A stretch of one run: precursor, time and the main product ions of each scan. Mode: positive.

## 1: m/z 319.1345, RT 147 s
319.1322:999 216.1260:223 185.0839:167 189.0323:140 270.0783:107 170.1127:79 115.0347:76 158.1147:74 303.1432:74 238.9916:71 253.9370:68 299.0232:68 309.1783:68 184.0719:66 239.0367:66 261.0920:66 189.0789:61 296.0205:61 250.0392:58 303.2788:58 240.2409:56 186.0052:53 206.9699:53 317.2172:53 86.0085:51 177.0383:51 255.0795:51 123.0259:46 172.9556:46 109.0661:43 258.1384:43 291.0298:43 278.0200:41 78.1057:38 209.0462:38

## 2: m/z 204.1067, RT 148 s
204.1043:999 187.0791:244 163.0235:167 158.0984:164 193.9170:114 112.0309:110 112.9781:110 169.0551:110 120.0098:107 81.0719:104 100.1175:104 86.9930:90 192.9764:90 125.0954:84 132.0867:77 116.0520:74 181.0099:74 117.0224:70 155.9658:70 84.0415:67 127.1139:60 167.0197:53

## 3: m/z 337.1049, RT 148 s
337.1047:999 335.2184:168 268.9491:135 241.9537:124 255.9839:124 208.0099:113 87.1007:109 240.8538:109 133.1038:102 226.1128:102 298.0993:98 320.1326:91 139.1151:87 150.9023:87 239.9906:87 227.0085:80 233.9741:80 255.0255:80 255.1499:77 289.9011:77 298.9759:77 179.0454:73 219.0202:73 273.1193:73 301.1856:73 307.1452:66 317.1555:66 239.0500:62 258.8949:62 294.8956:62 297.8758:62 226.8880:58 259.0685:44

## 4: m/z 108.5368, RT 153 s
98.5134:999 97.5157:425 87.0059:239 89.5073:75 99.9496:45

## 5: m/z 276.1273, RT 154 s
276.1259:999 132.0118:163 205.1085:127 235.1515:110 156.9974:107 217.0839:100 173.1389:87 172.1244:77 240.0143:77 130.9992:73 189.0155:73 245.9231:73 259.1013:73 159.0735:70 238.9510:70 126.0954:67 234.9528:67 163.9822:63 198.0956:57 179.1043:53

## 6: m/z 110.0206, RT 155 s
96.0079:999 87.0049:726 95.0102:327 99.0136:318 95.0011:263 110.0167:263 100.0151:209

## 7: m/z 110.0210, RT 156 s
87.0040:999 99.0133:577 96.0087:432 98.0863:103 100.0358:93 98.0147:87 95.0091:81 86.9564:45 87.0275:42

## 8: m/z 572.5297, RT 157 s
526.5029:999 527.0161:301 568.9506:110 397.8500:102 526.5976:99 130.0412:97 379.9042:94 494.0010:94 223.0900:89 100.0258:87 330.2302:84 361.6592:84 339.6635:82 326.9486:79 535.5040:79 540.9018:79 430.2055:76 483.0675:74 131.0073:71 394.0919:71 467.0531:71 505.4698:71 341.1837:69 394.1736:69 422.8284:69 510.2123:69 570.9089:69 450.9019:66 453.9718:66 528.5050:64 167.0064:61 250.8609:59 505.9179:59 359.1654:56 399.9698:56 460.8654:56

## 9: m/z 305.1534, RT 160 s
159.0837:999 287.1439:635 179.0499:375 288.1453:254 305.1560:243 127.1109:240 289.1347:221 217.9547:179 290.1521:174 130.0483:149 202.1263:138 160.0889:121 225.0774:113 131.9797:110 296.9272:99 272.1421:97 180.0537:94 303.2388:83 99.0751:75 253.0506:75 263.0099:72 137.0609:69 151.0109:69 162.0200:69 144.9889:66 147.1200:66 296.1198:66 268.0359:63 161.1354:61 194.9459:61 166.9451:58 256.9987:58 271.1372:58 128.1195:52 215.0632:52 288.0069:52

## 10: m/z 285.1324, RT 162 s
285.1314:999 241.0901:209 209.2090:173 218.9600:160 220.9975:146 185.9757:138 89.0631:124 239.0099:124 240.0601:124 166.0182:120 213.0064:115 137.9583:111 214.1264:111 156.0063:107 214.1012:93 225.1295:93 250.9604:75 251.0492:75 177.0578:71 204.9963:62

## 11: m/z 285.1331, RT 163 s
285.1312:999 197.0503:119 239.0071:115 96.0880:112 156.0087:108 81.0685:105 162.8655:94 260.9216:94 255.9895:87 184.0293:84 176.9686:77 249.1870:77 137.1292:73 149.0172:73 133.1008:70 167.0278:70 178.9822:70 258.9152:63 224.1154:59 238.8627:59 166.9813:56

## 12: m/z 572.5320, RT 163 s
526.5042:999 131.0018:165 547.0366:157 527.0042:110 528.5048:107 481.0244:105 183.0604:94 364.9530:94 485.2338:92 554.0199:89 496.0415:86 354.9718:84 524.2559:84 266.9297:81 554.1924:76 514.3926:73 159.0720:71 419.0670:71 129.1015:68 442.9832:68 462.0370:68 514.7816:68 529.2283:68 158.0440:65 120.0710:63 490.9304:63 499.2236:63 275.3313:60 341.9284:60 366.2032:60 85.0274:58 233.1626:58 309.1493:58 454.8194:55 198.1292:52 472.2348:52

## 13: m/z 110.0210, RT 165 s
96.0118:999 87.0055:931 99.0087:650 93.0226:291 88.0219:271 95.0119:262

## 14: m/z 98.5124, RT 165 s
96.0110:999 87.0057:852 86.0100:284 88.0185:255 90.9436:255 87.0512:245

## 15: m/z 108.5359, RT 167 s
87.0060:999 95.0318:568 96.0101:482

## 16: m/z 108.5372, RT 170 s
98.5134:999 89.5083:172 84.7871:164 87.0041:143 98.8026:57 96.0222:45

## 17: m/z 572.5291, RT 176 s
526.5068:999 527.0065:415 149.0114:190 543.5047:179 131.0003:158 568.6518:147 167.0289:140 547.1522:136 425.1965:122 528.5102:118 164.9892:111 188.9888:111 300.9742:111 127.0874:107 372.1750:104 547.0366:104 167.0017:100 296.9483:100 516.1672:97 457.9978:93 543.0183:93 543.9995:93 571.0267:93 214.0732:90 423.9645:90 441.9813:90 238.0346:86 244.1680:86 379.1405:86 389.1995:86 521.6117:86 570.2134:86 114.0567:82 265.9338:82 355.0945:82 381.4258:82

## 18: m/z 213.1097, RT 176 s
213.1078:999 125.9900:164 143.9960:141 170.9802:141 190.0032:141 162.0131:109 185.0226:109 131.0022:104 142.9840:104 163.0106:104 129.9862:100 149.9396:100 152.9315:95 191.0455:95 84.9580:91 172.9167:91 149.0114:77 179.1092:54

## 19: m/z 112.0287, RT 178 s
112.0296:999 93.0200:477 97.0272:436 88.0215:333 110.0147:189 106.0138:136 109.0298:127 88.0056:103

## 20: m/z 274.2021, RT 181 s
274.2043:999 85.0270:262 215.1411:165 144.1026:120 215.1216:109 238.0071:80 181.0379:78 198.0410:76 217.1288:68 254.0939:68 167.0212:66 206.9881:61 237.9857:59 119.0009:52 149.0056:52 209.0521:50 130.9978:47 216.1381:45 229.9987:40

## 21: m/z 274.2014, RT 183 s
274.2035:999 258.0856:160 216.0935:150 230.0022:111 265.9982:104 163.0396:94 165.0080:94 225.0007:94 85.0283:90 107.0701:90 145.1028:90 211.0251:90 211.9996:87 215.1333:80 243.0554:77 247.0464:77 149.0106:73 173.0879:73 255.8965:70 173.1198:66 219.0549:63 115.0404:56 188.0692:52

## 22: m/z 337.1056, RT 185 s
337.1098:999 157.9964:130 189.0518:126 202.9907:126 246.9480:115 293.0538:112 238.9572:97 230.1173:87 231.0419:87 262.9276:87 245.0834:79 165.0086:72 295.0139:72 255.9959:69 270.9514:69 295.8277:69 328.1150:69 263.0368:61 279.1188:58 317.9101:58 267.0499:54 174.9798:50 211.0177:50 277.1290:50 294.9062:47 303.1160:47

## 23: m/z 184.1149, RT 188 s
159.9689:999 184.1166:547 161.1008:462 164.9861:321 131.9750:273 141.9595:260 117.9797:223 143.9568:169 179.1115:152 155.0168:149 115.9796:138 181.1327:135 113.9697:132 160.8958:128 152.9385:122 97.9740:115 97.0456:105 161.0302:98 113.0263:95 95.0154:88 160.9630:88 98.9747:84 177.9667:84 75.0197:71 156.1366:67 163.1130:67 178.9973:44 142.9617:40

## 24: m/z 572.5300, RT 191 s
526.5090:999 527.0129:372 547.0211:261 528.0112:183 131.0011:150 288.9420:143 424.7357:143 565.4734:140 86.1018:132 342.9062:125 536.0261:122 491.9189:118 570.6626:118 338.9383:115 508.0998:115 339.2423:107 369.1370:104 432.4914:100 449.3412:100 473.8714:100 552.8041:97 94.0367:93 129.0922:93 169.0081:93 337.1124:93 366.9514:93 424.9818:93 180.0516:90 222.1336:90 251.9082:90 325.9006:90 340.7243:90 197.0264:86 299.1521:86 565.9547:86 138.0504:82

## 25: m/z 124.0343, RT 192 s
102.9711:999 80.0413:839 99.9480:839 115.9624:759

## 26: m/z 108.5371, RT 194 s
98.5120:999 87.0063:178 96.0111:159 96.5108:55

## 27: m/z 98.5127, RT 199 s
98.5125:999 87.0043:323 96.0097:295 77.4965:75

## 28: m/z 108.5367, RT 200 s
96.0044:999 87.0053:949 95.0304:899 98.0061:799 105.0168:649

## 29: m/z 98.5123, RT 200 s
87.0054:999 96.0098:212 91.9257:176 88.0232:166 87.9177:150

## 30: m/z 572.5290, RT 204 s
526.5082:999 527.0203:185 535.5249:160 149.0108:120 341.9353:104 570.3107:104 208.9650:98 134.9957:95 324.9421:95 452.9514:95 481.0343:92 413.9437:90 467.7748:90 488.4908:90 407.9446:87 455.4544:87 517.3365:87 382.9441:84 492.5712:84 499.4673:84 310.9809:78 321.1446:78 535.4247:78 546.9460:78 334.1081:76 398.8643:73 521.2346:73 569.9695:73 84.0449:70 195.0740:70 443.1429:70 451.9432:70 471.2367:70 487.9291:70 348.0011:64 357.9312:64

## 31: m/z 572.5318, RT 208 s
526.5084:999 527.0042:180 131.0044:163 546.4883:157 407.1154:144 292.1096:134 364.3972:124 570.1655:114 354.9058:111 199.1087:108 386.4280:108 407.8974:108 536.0145:108 362.7126:104 367.9566:104 496.8528:104 359.9407:98 452.9969:98 526.9470:98 535.4879:98 250.9153:95 461.7573:95 464.4796:91 476.5241:91 408.0491:88 442.9779:88 451.2519:88 340.9573:85 369.9091:85 373.0421:85 461.0533:85 269.1261:82 432.9449:82 508.0092:82 550.3093:82 378.9279:78

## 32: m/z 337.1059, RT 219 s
337.1034:999 129.0540:131 144.0196:72 268.8270:72 295.0705:64 252.9796:62 253.9812:59 206.9859:57 322.1400:57 249.0985:53 299.1518:53 263.0080:47 331.2199:45 257.1060:44 311.1961:42 320.9128:42 198.1528:38 164.0098:36 242.2481:36 141.0669:34 130.9976:32 183.0316:30 242.1020:28 186.9605:26 301.0458:25

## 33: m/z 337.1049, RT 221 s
189.8909:999 263.0009:888 278.0674:888 319.1839:888 193.9981:733 239.0181:688 290.0048:688 89.0592:666 198.0274:666 152.9934:644 335.1465:622 175.1104:577 181.0400:488 326.1516:488 177.0095:466 249.0094:444 174.9904:422 262.9148:422 295.0628:422 230.8168:400 300.0043:355 317.0060:333 229.0802:311

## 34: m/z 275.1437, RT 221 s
275.1438:999 172.1151:127 75.0248:96 166.0562:93 230.9507:93 190.9328:90 116.0560:84 232.9135:84 189.9257:77 238.2225:77 255.2481:77 269.9138:77 87.0280:74 155.0850:74 262.0475:74 259.1203:71 112.9952:68 130.0481:68 126.1308:65 172.8548:59 147.1224:56 248.0456:46 209.9475:43 258.1235:43 121.9886:40

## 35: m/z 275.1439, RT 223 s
275.1409:999 172.1210:486 258.1143:198 167.0128:150 212.9728:127 116.0220:120 244.1037:116 168.9938:106 252.1277:103 273.0958:89 112.0387:86 198.0130:82 221.9435:82 208.0036:79 228.9134:79 156.0660:75 194.0138:72 218.9988:72 147.9977:68 142.9460:58 149.0058:55 259.1164:51

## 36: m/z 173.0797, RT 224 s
150.0136:999 173.0819:463 159.0200:203 147.0007:185 161.0671:180 148.9750:171 131.9362:158 142.0325:144 124.0198:135 151.0444:122 150.9354:112 151.0152:108 148.0564:99 115.0355:95 168.0197:95 132.0056:81 138.9911:54

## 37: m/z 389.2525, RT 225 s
389.2500:999 387.2309:125 332.1194:84 364.1240:71 316.1002:69 193.0889:67 361.1354:67 249.1144:63 77.0030:59 131.0055:59 325.2289:59 382.1185:59 120.9351:56 206.0684:54 312.8914:54 353.0458:54 321.0764:52 130.0313:50 161.1344:50 310.9996:50 307.0130:48 333.1128:48 113.9099:46 356.9843:46 357.7163:44 363.1150:44 155.1394:42 185.0704:42 279.1641:42 314.9482:42 354.2107:40 280.9892:38 370.9963:38 330.9233:36 284.1161:31 359.9790:29

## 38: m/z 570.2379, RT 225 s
570.2453:999 526.5068:401 131.0030:167 300.1330:140 500.2392:140 149.0115:137 554.2807:124 524.2505:120 516.2122:117 526.7724:117 318.0067:110 403.2315:107 510.0934:107 277.0843:104 457.5543:104 552.5522:104 323.8924:100 237.9199:97 217.9962:90 242.9487:90 395.0175:90 481.4437:90 148.0034:87 452.9777:87 463.3713:87 526.5726:87 534.2181:87 313.1162:84 335.1486:84 321.0256:80 374.1242:80 521.1180:80 167.0281:77 174.9581:77 251.1418:77 390.8110:77

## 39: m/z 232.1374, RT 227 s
232.1399:999 190.0167:127 128.0372:124 192.9069:124 194.9464:117 128.1432:114 170.0184:114 141.9677:93 187.0373:93 155.0325:86 86.0683:83 215.1136:79 192.9836:76 110.1052:69 84.9999:65 105.0008:65 186.1366:65

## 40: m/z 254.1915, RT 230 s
254.1926:999 224.1450:272 186.9095:140 167.0229:102 179.0339:88 115.9660:80 217.1446:77 219.0627:74 226.1596:74 195.0923:72 196.1129:72 146.9719:63 225.0216:63 235.2059:61 239.0412:61 195.0184:58 210.1292:58 159.1209:55 250.9417:55 185.0275:52 82.9443:41 224.1199:36 225.1450:36

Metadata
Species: Mus musculus
Mass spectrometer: maXis
Material: fetal intestine
Treatment: saline control
Dataset: CalTech murine model autism study
